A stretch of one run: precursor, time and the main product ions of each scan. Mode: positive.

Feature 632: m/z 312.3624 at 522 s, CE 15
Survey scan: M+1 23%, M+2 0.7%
103.897   9
106.085   8
107.092   10
110.113   10
113.976   9
120.081   14
138.921   15
142.942   9
146.096   10
188.812   12
191.043   8
193.228   9
195.816   9
206.088   11
239.832   10
250.915   11
251.814   11
255.228   22
265.958   9
275.872   9
277.840   10
298.278   14
301.169   12
301.702   16
302.749   8
303.968   16
307.360   10
312.360   100

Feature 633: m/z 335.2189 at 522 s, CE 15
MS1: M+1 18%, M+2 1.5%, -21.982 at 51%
109.102   34
126.976   64
141.129   31
159.116   72
187.943   43
221.105   38
224.043   30
227.100   23
234.984   31
235.119   25
235.993   23
249.195   72
277.171   100
303.137   54
327.765   31
335.218   23

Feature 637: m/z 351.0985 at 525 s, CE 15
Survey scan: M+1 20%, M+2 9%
103.005   64
106.924   52
108.963   56
110.075   90
124.926   51
151.039   67
160.907   48
188.104   56
210.920   61
218.025   49
222.182   61
223.944   51
227.026   64
231.171   75
234.041   54
234.285   48
253.180   56
254.206   48
260.932   48
278.847   54
284.275   100
303.053   82
305.684   69
312.711   74
313.703   59
331.729   62
340.984   51
343.784   66

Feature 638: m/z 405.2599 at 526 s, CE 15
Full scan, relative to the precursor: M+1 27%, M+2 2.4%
162.985   4
171.159   3
177.092   5
182.970   2
185.055   4
215.088   3
224.045   4
231.797   4
245.163   4
249.758   5
258.832   3
262.102   4
264.152   4
268.176   7
279.771   3
286.049   6
293.131   5
298.248   3
299.854   3
314.334   4
317.769   5
320.326   3
327.908   6
339.983   8
383.140   5
392.048   3
398.034   7
405.261   100

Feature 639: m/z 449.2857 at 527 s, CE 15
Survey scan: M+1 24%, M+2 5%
152.983   13
184.889   39
199.090   34
225.107   21
247.767   33
250.166   13
280.794   17
286.812   20
306.146   17
311.125   19
334.091   16
377.038   15
409.273   30
449.284   100

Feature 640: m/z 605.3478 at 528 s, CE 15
120.082   39
177.011   32
184.887   28
216.839   44
221.141   33
227.196   42
265.254   33
272.112   40
294.242   33
328.772   28
337.683   51
342.309   35
344.806   82
345.158   39
350.043   56
374.195   30
385.179   39
387.107   44
397.186   44
435.296   32
455.674   46
479.098   32
488.496   35
502.727   40
506.213   33
531.274   37
539.313   100
558.995   56

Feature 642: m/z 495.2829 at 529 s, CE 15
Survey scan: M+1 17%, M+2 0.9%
109.868   1
172.036   1
188.104   1
189.979   1
196.884   1
225.928   1
227.197   1
229.204   1
318.044   1
321.156   1
345.286   1
357.158   1
359.775   1
360.752   1
362.319   1
365.671   1
372.377   1
392.821   1
409.753   1
428.665   1
432.721   1
435.228   1
444.075   1
465.258   1
480.999   1
486.888   1
495.284   100

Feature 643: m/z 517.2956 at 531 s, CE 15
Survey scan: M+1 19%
104.104   7
104.108   7
110.102   6
134.056   5
184.888   7
199.094   9
227.200   100
228.201   5
232.918   5
282.882   5
300.066   6
307.965   5
360.818   7
361.088   9
384.182   5
386.116   7
397.029   5
403.196   6
411.380   9
413.252   6
438.150   5
444.302   8
459.223   6
459.325   5
474.280   14
487.920   5
504.617   6
517.293   36

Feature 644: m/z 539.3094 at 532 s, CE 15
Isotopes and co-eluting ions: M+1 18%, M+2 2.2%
112.958   17
121.015   25
149.838   15
167.979   20
177.115   19
180.078   26
184.889   29
191.981   22
195.948   21
302.167   13
310.810   16
324.998   13
360.786   14
397.382   17
421.201   17
426.250   20
427.118   15
431.080   16
431.454   18
442.916   13
475.008   18
478.496   33
482.257   27
482.269   37
483.268   14
485.280   25
505.318   21
539.313   100

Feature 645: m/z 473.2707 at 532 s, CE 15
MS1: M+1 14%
112.959   7
118.922   8
164.930   9
184.889   21
192.148   16
192.979   10
203.135   5
227.200   100
227.816   12
228.200   7
228.208   12
269.818   11
291.937   5
293.717   6
330.017   6
333.191   5
353.812   6
356.348   6
359.281   6
382.772   8
408.127   8
429.696   6
432.800   7
435.226   11
436.224   10
446.055   12
452.126   6
473.272   49

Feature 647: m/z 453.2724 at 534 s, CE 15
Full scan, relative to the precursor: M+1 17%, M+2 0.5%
151.023   2
172.044   2
258.186   2
262.086   2
279.316   2
309.813   2
327.943   3
342.286   2
344.245   9
349.740   2
362.245   2
362.372   2
362.839   3
363.969   3
369.862   2
391.743   2
395.472   2
396.873   2
398.721   2
412.265   2
423.878   2
432.335   3
436.695   2
438.907   2
443.528   3
446.115   2
448.902   2
453.271   100

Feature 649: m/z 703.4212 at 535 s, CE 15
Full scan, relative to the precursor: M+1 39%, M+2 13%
107.023   2
137.136   2
227.200   100
228.197   2
228.206   13
285.805   3
315.258   2
320.784   2
405.097   2
450.366   3
468.142   2
472.833   2
477.144   3
479.907   2
493.988   2
507.275   7
545.263   2
549.695   2
597.012   2
629.766   2
641.269   2
647.367   2
659.693   2
661.397   3
672.889   3
673.389   2
697.219   2
703.419   16

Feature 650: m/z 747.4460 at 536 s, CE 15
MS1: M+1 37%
131.072   2
178.116   2
220.798   3
227.200   100
228.203   15
255.235   2
259.272   2
447.223   3
474.398   2
495.365   2
509.164   2
565.036   2
576.882   2
597.025   2
640.612   2
646.205   2
651.070   2
679.024   3
699.672   2
708.489   5
714.433   2
716.416   19
716.925   4
726.856   2
727.423   2
729.490   4
730.491   3
747.445   49

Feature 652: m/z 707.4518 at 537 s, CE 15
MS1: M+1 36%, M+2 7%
209.043   1
224.890   1
263.026   8
416.451   1
433.674   1
461.034   1
493.766   1
507.271   2
542.997   1
571.217   1
575.869   1
672.894   3
673.901   1
686.190   1
707.450   100

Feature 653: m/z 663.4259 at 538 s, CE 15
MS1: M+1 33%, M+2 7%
463.254   1
581.490   1
663.426   100

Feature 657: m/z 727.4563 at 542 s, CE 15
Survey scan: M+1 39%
111.042   1
210.064   1
255.231   1
280.875   1
375.200   1
391.193   1
408.941   1
438.475   1
463.254   1
479.240   1
480.888   1
481.258   1
481.716   1
559.639   1
577.986   1
604.078   1
641.339   1
642.356   1
663.985   1
678.404   1
681.139   1
694.401   3
694.417   1
694.910   4
694.922   1
695.403   1
727.457   100

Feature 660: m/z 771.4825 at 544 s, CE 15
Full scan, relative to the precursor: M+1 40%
204.197   3
227.202   4
324.868   3
498.822   3
530.925   3
542.728   4
561.085   3
580.698   3
601.825   3
602.967   3
614.651   4
624.329   5
633.659   3
658.037   3
664.823   4
686.581   3
696.858   3
702.508   3
703.462   3
707.490   3
708.153   5
738.431   9
738.923   5
738.942   5
739.435   4
752.581   3
763.428   3
771.483   100

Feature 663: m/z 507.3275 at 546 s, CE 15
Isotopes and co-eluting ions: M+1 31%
104.107   5
112.053   1
124.997   1
125.001   2
166.062   1
171.066   1
184.072   4
200.863   1
215.089   1
243.117   1
243.125   1
259.115   1
333.070   1
345.666   1
378.310   1
381.180   1
421.216   2
429.499   1
435.233   1
435.242   1
444.697   1
447.220   1
447.226   1
448.226   1
451.149   1
463.711   1
477.204   1
507.328   100

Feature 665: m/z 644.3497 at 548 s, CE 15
220.001   42
224.181   64
226.950   36
239.083   55
255.234   52
255.975   37
257.131   62
259.092   50
282.855   45
303.769   42
335.114   36
337.154   34
340.962   41
355.210   33
371.161   31
424.782   48
436.188   52
436.702   44
496.280   55
523.274   45
531.903   37
538.223   41
541.397   44
559.347   100
587.131   44
590.137   53
607.696   61
644.357   44

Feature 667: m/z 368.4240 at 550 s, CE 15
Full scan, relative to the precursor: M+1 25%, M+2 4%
135.910   1
146.941   2
154.190   2
176.887   2
187.197   1
211.220   1
213.046   2
213.900   1
226.214   1
233.225   2
236.848   2
242.977   3
243.122   1
264.859   2
265.901   1
266.955   2
274.132   2
277.082   3
282.280   2
286.156   1
287.288   1
312.828   1
325.724   2
343.189   2
353.776   1
353.919   2
364.828   1
368.425   100

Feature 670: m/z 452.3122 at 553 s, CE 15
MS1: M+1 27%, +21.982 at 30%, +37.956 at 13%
133.013   23
176.129   24
192.072   22
195.067   35
200.863   35
213.117   24
215.213   18
228.078   34
272.241   22
279.155   33
280.300   40
281.300   30
301.146   23
307.872   100
329.104   27
345.283   38
352.010   18
369.140   20
383.183   48
385.183   41
390.056   39
401.958   26
412.079   35
413.272   20
417.228   18
434.298   34
439.064   32
452.319   18

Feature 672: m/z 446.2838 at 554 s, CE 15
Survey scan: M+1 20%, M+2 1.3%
129.111   8
142.148   9
151.147   10
174.171   12
180.147   7
184.888   8
191.085   8
200.862   9
202.815   8
203.893   11
214.836   8
220.997   8
259.123   11
266.170   9
274.310   9
362.799   9
367.416   11
371.377   8
376.278   10
384.356   11
386.242   9
397.730   14
406.651   10
412.746   9
426.112   11
426.331   11
439.750   11
446.286   100

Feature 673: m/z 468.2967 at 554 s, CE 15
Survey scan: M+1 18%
110.073   21
118.910   30
190.196   22
202.862   45
271.098   26
273.984   60
275.778   38
280.783   28
312.199   23
313.275   19
317.894   19
318.906   41
320.188   19
340.316   32
352.217   30
354.427   20
362.856   24
371.161   45
380.418   22
382.753   21
402.258   21
422.348   23
427.183   25
428.207   42
430.287   26
459.794   43
465.171   20
468.291   100

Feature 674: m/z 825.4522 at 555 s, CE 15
239.084   47
304.917   48
346.789   67
347.789   50
370.969   60
375.201   59
400.240   64
403.231   55
426.823   76
471.495   43
496.967   100
524.098   53
529.716   55
538.868   45
571.662   59
575.512   65
622.045   59
665.482   40
668.683   40
688.263   50
701.470   71
752.038   55
781.609   69
791.660   55
806.909   48
807.538   62
810.097   41
825.457   68

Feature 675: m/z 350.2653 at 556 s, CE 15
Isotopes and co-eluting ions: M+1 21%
112.054   57
139.005   27
154.026   23
174.053   32
176.144   63
180.871   25
205.106   23
225.153   53
230.141   43
232.822   37
236.110   28
240.076   48
246.108   27
251.158   100
254.119   27
291.215   28
295.687   37
310.356   28
334.183   48
335.027   68

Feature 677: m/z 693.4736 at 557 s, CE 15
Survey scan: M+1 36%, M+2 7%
363.622   1
693.474   100

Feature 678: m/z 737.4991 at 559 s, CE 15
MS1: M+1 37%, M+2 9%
171.066   17
184.895   10
185.886   14
185.961   12
205.929   10
219.062   13
287.147   13
336.063   9
375.307   11
380.006   11
385.183   9
400.821   14
415.759   12
438.906   10
480.956   10
485.290   9
485.770   9
493.776   11
510.054   10
538.041   10
546.362   13
564.689   14
601.244   15
650.857   14
704.502   16
704.863   11
721.066   12
737.494   100

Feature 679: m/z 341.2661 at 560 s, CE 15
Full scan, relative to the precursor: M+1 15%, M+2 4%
106.084   10
106.089   18
134.148   8
151.121   11
186.914   10
191.068   11
216.836   9
240.232   5
242.107   11
244.200   11
255.160   16
268.076   8
278.820   6
280.260   8
283.260   44
283.268   16
283.816   5
284.262   6
300.130   6
326.299   6
327.311   7
341.265   100

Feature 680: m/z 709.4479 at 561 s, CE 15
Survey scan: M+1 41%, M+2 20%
200.865   61
256.895   42
286.020   89
299.251   40
300.825   39
310.094   51
313.003   63
315.173   75
355.898   46
360.238   58
366.136   65
366.298   96
366.989   100
390.859   44
392.764   42
403.378   67
437.149   39
456.221   39
486.321   75
504.792   47
512.889   79
543.950   61
577.172   46
624.666   47
641.290   39
646.607   58
676.078   46
695.675   75

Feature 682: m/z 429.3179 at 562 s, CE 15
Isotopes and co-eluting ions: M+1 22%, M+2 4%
429.318   100

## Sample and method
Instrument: Waters SYNAPT G2-S
